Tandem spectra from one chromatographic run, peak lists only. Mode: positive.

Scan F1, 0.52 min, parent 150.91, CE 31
Mz 132.95 Int 100
Mz 107.20 Int 8
Mz 132.09 Int 7
Mz 123.20 Int 5
Mz 109.18 Int 3
Mz 126.84 Int 2
Mz 150.93 Int 1

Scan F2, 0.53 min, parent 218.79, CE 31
Mz 200.89 Int 100
Mz 218.84 Int 6

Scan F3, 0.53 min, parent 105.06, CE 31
Mz 87.16 Int 100

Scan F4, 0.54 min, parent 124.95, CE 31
Mz 115.15 Int 100
Mz 85.09 Int 44
Mz 81.09 Int 34
Mz 97.20 Int 26
Mz 115.91 Int 19
Mz 101.62 Int 19
Mz 88.16 Int 16
Mz 107.12 Int 16
Mz 106.37 Int 14
Mz 69.23 Int 9
Mz 102.40 Int 8
Mz 109.18 Int 7
Mz 96.16 Int 5
Mz 79.22 Int 4
Mz 110.27 Int 4
Mz 82.16 Int 3
Mz 67.27 Int 3
Mz 125.09 Int 3
Mz 103.20 Int 2
Mz 83.13 Int 2
Mz 58.02 Int 2
Mz 79.84 Int 2
Mz 98.22 Int 1

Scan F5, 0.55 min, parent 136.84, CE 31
Mz 118.03 Int 100
Mz 119.00 Int 29
Mz 107.91 Int 20
Mz 109.15 Int 10
Mz 93.01 Int 9
Mz 117.02 Int 7
Mz 127.96 Int 6
Mz 95.17 Int 5
Mz 116.02 Int 4
Mz 91.08 Int 3
Mz 81.18 Int 2
Mz 137.22 Int 2
Mz 89.13 Int 2
Mz 94.46 Int 2
Mz 110.19 Int 1
Mz 129.73 Int 1
Mz 126.94 Int 1
Mz 121.14 Int 1

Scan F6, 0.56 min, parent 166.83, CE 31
Mz 148.97 Int 100
Mz 136.65 Int 37
Mz 120.13 Int 27
Mz 147.95 Int 26
Mz 123.08 Int 25
Mz 139.11 Int 23
Mz 121.12 Int 22
Mz 157.79 Int 22
Mz 138.14 Int 13
Mz 134.91 Int 11
Mz 125.20 Int 8
Mz 107.25 Int 8
Mz 60.15 Int 6
Mz 122.10 Int 6
Mz 124.14 Int 6
Mz 109.18 Int 5
Mz 105.09 Int 4
Mz 167.01 Int 3
Mz 112.20 Int 3
Mz 95.16 Int 3
Mz 145.21 Int 3
Mz 81.10 Int 3
Mz 157.09 Int 3
Mz 70.13 Int 3
Mz 158.67 Int 3
Mz 119.35 Int 2
Mz 130.03 Int 2
Mz 111.13 Int 2
Mz 140.17 Int 2
Mz 149.97 Int 2
Mz 97.07 Int 2
Mz 131.16 Int 2
Mz 117.34 Int 1
Mz 141.22 Int 1
Mz 129.02 Int 1
Mz 115.07 Int 1

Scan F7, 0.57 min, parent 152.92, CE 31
Mz 134.96 Int 100
Mz 143.59 Int 42
Mz 134.01 Int 14
Mz 124.17 Int 11
Mz 125.11 Int 10
Mz 108.15 Int 10
Mz 94.99 Int 9
Mz 109.11 Int 9
Mz 136.07 Int 8
Mz 107.14 Int 8
Mz 133.21 Int 7
Mz 121.08 Int 5
Mz 144.29 Int 4
Mz 110.15 Int 4
Mz 111.26 Int 3
Mz 129.13 Int 3
Mz 93.16 Int 3
Mz 89.14 Int 3
Mz 84.18 Int 3
Mz 123.01 Int 3
Mz 106.09 Int 2
Mz 97.12 Int 1
Mz 83.12 Int 1
Mz 114.25 Int 1
Mz 102.07 Int 1
Mz 130.28 Int 1
Mz 71.15 Int 1
Mz 81.21 Int 1

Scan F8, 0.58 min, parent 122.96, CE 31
Mz 81.20 Int 100
Mz 95.18 Int 53
Mz 123.04 Int 39
Mz 79.04 Int 27
Mz 57.21 Int 24
Mz 105.14 Int 18
Mz 96.21 Int 18
Mz 104.09 Int 16
Mz 99.70 Int 13
Mz 113.24 Int 9
Mz 67.22 Int 9
Mz 94.12 Int 9
Mz 80.01 Int 4
Mz 73.21 Int 3
Mz 58.94 Int 3
Mz 77.23 Int 2
Mz 106.10 Int 2

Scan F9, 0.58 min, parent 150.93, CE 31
Mz 132.94 Int 100
Mz 107.12 Int 17
Mz 123.05 Int 10
Mz 127.21 Int 4
Mz 109.16 Int 4
Mz 150.96 Int 2
Mz 134.17 Int 2

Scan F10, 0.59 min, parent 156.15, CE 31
Mz 110.08 Int 100
Mz 111.07 Int 3
Mz 95.14 Int 3

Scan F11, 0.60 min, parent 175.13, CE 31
Mz 158.14 Int 100
Mz 157.13 Int 75
Mz 116.10 Int 50
Mz 60.11 Int 47
Mz 130.12 Int 37
Mz 70.18 Int 7
Mz 112.17 Int 6
Mz 114.22 Int 5
Mz 115.42 Int 4
Mz 140.17 Int 3
Mz 72.13 Int 2
Mz 159.17 Int 1
Mz 113.16 Int 1

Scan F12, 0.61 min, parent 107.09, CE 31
Mz 106.93 Int 100
Mz 88.21 Int 16
Mz 98.81 Int 14
Mz 78.20 Int 14
Mz 79.19 Int 7
Mz 61.20 Int 4
Mz 89.37 Int 4

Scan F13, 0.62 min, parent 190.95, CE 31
Mz 122.93 Int 100

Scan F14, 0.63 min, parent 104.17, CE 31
Mz 60.12 Int 100
Mz 104.20 Int 37
Mz 61.23 Int 5
Mz 86.01 Int 3
Mz 87.22 Int 1

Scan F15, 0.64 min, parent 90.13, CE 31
Mz 72.05 Int 100
Mz 61.85 Int 5
Mz 90.05 Int 1

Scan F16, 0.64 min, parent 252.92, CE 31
Mz 234.12 Int 100
Mz 235.13 Int 7
Mz 90.19 Int 2

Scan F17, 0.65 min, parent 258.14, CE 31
Mz 104.13 Int 100

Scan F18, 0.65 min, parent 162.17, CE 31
Mz 103.07 Int 100
Mz 60.12 Int 97
Mz 102.13 Int 30
Mz 85.10 Int 7
Mz 104.10 Int 5
Mz 61.17 Int 3

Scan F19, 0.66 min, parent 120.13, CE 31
Mz 102.04 Int 100
Mz 74.09 Int 95

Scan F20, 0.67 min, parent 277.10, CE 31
Mz 90.08 Int 100
Mz 259.07 Int 4

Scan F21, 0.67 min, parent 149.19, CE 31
Mz 130.18 Int 100
Mz 102.08 Int 12
Mz 131.06 Int 9
Mz 103.09 Int 2

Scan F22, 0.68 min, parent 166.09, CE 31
Mz 75.09 Int 100
Mz 149.02 Int 77
Mz 74.09 Int 34
Mz 147.91 Int 7
Mz 131.00 Int 6
Mz 56.18 Int 6
Mz 102.14 Int 4
Mz 119.98 Int 3
Mz 100.19 Int 1

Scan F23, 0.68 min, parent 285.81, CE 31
Mz 267.99 Int 100
Mz 90.13 Int 8
Mz 170.09 Int 1

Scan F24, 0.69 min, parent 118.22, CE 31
Mz 60.10 Int 100
Mz 59.06 Int 39
Mz 118.10 Int 19
Mz 72.15 Int 10
Mz 100.10 Int 5
Mz 61.15 Int 4
Mz 101.06 Int 1

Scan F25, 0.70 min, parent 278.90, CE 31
Mz 260.94 Int 100
Mz 204.93 Int 3
Mz 181.01 Int 1
Mz 149.12 Int 1

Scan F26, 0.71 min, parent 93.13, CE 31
Mz 75.18 Int 100
Mz 57.11 Int 8

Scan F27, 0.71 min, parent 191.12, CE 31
Mz 93.14 Int 100
Mz 99.01 Int 12
Mz 75.12 Int 7
Mz 57.15 Int 3

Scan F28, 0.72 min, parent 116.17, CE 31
Mz 70.07 Int 100
Mz 71.08 Int 2
Mz 116.14 Int 1

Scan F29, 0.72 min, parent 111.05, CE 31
Mz 83.14 Int 100
Mz 69.11 Int 37
Mz 111.34 Int 27
Mz 81.18 Int 17
Mz 84.06 Int 16
Mz 67.02 Int 13
Mz 82.20 Int 11
Mz 103.25 Int 11
Mz 88.43 Int 11
Mz 91.23 Int 6
Mz 97.09 Int 6
Mz 92.10 Int 4
Mz 68.06 Int 4
Mz 92.93 Int 3
Mz 53.15 Int 2
Mz 65.10 Int 2
Mz 57.06 Int 2

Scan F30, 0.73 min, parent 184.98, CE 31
Mz 93.06 Int 100
Mz 156.08 Int 5
Mz 75.16 Int 4
Mz 167.04 Int 4
Mz 139.14 Int 3
Mz 110.18 Int 3
Mz 166.09 Int 2
Mz 57.16 Int 2
Mz 157.24 Int 2

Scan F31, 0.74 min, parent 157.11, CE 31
Mz 111.09 Int 100
Mz 112.14 Int 6
Mz 139.02 Int 4
Mz 99.08 Int 2

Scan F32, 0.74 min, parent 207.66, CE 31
Mz 88.09 Int 100
Mz 190.18 Int 42
Mz 109.05 Int 31
Mz 189.19 Int 28
Mz 161.87 Int 16
Mz 164.25 Int 14
Mz 134.13 Int 10
Mz 151.07 Int 10
Mz 179.11 Int 8
Mz 133.19 Int 7
Mz 180.16 Int 6
Mz 103.10 Int 5
Mz 104.16 Int 5
Mz 105.03 Int 4
Mz 165.07 Int 3
Mz 70.02 Int 3
Mz 172.06 Int 3
Mz 131.05 Int 3
Mz 111.28 Int 2
Mz 145.23 Int 2
Mz 123.08 Int 2
Mz 116.19 Int 2
Mz 188.21 Int 2
Mz 110.17 Int 2
Mz 124.26 Int 1
Mz 107.07 Int 1
Mz 147.15 Int 1
Mz 175.21 Int 1
Mz 199.25 Int 1
Mz 125.04 Int 1
Mz 149.17 Int 1
Mz 166.25 Int 1
Mz 160.24 Int 1
Mz 169.04 Int 1
Mz 73.37 Int 1
Mz 152.12 Int 1

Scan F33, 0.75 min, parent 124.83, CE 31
Mz 107.13 Int 100
Mz 97.16 Int 83
Mz 96.21 Int 58
Mz 106.11 Int 51
Mz 81.17 Int 47
Mz 82.19 Int 39
Mz 69.11 Int 18
Mz 109.10 Int 15
Mz 68.07 Int 14
Mz 79.16 Int 10
Mz 125.14 Int 10
Mz 57.21 Int 10
Mz 83.23 Int 8
Mz 80.13 Int 6
Mz 67.29 Int 6
Mz 108.19 Int 5
Mz 93.05 Int 5
Mz 78.33 Int 5
Mz 95.18 Int 5
Mz 94.13 Int 5
Mz 88.33 Int 4
Mz 92.16 Int 4
Mz 90.91 Int 3
Mz 98.30 Int 2
Mz 89.03 Int 2
Mz 54.89 Int 1

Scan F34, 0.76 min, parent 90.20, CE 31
Mz 72.08 Int 100
Mz 61.89 Int 20
Mz 73.04 Int 7

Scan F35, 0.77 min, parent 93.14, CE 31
Mz 75.07 Int 100
Mz 57.11 Int 8

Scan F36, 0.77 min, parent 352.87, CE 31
Mz 254.90 Int 100
Mz 261.05 Int 93
Mz 191.06 Int 41
Mz 335.24 Int 11
Mz 317.25 Int 6
Mz 225.02 Int 2
Mz 282.28 Int 1
Mz 309.14 Int 1
Mz 116.23 Int 1
Mz 163.18 Int 1
Mz 334.08 Int 1

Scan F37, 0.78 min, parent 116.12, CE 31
Mz 70.09 Int 100
Mz 71.16 Int 1
Mz 116.14 Int 1

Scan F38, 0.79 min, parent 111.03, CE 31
Mz 83.16 Int 100
Mz 69.19 Int 56
Mz 93.18 Int 54
Mz 67.16 Int 20
Mz 82.08 Int 11
Mz 111.18 Int 11
Mz 68.03 Int 9
Mz 84.28 Int 8
Mz 55.16 Int 7
Mz 94.02 Int 3
Mz 57.04 Int 2
Mz 65.23 Int 2
Mz 77.08 Int 1
Mz 96.16 Int 1

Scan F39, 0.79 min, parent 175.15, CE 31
Mz 112.04 Int 100
Mz 129.01 Int 78
Mz 157.08 Int 25
Mz 130.19 Int 6
Mz 70.19 Int 5
Mz 115.10 Int 3
Mz 158.13 Int 3
Mz 116.21 Int 2
Mz 139.95 Int 1
Mz 139.19 Int 1
Mz 113.22 Int 1

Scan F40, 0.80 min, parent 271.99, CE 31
Mz 254.84 Int 100
Mz 93.16 Int 6

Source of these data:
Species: Rattus norvegicus
Mass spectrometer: Thermo Q Exactive Orbitrap
Sample: material: brain tissue; method: positive mode, reversed phase C18-PFP; chromatography: Reversed phase; ACE Excel 2 C18-PFP (100 x 2.1mm, 2um)
Data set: Cocaine administration and withdrawal
Accession: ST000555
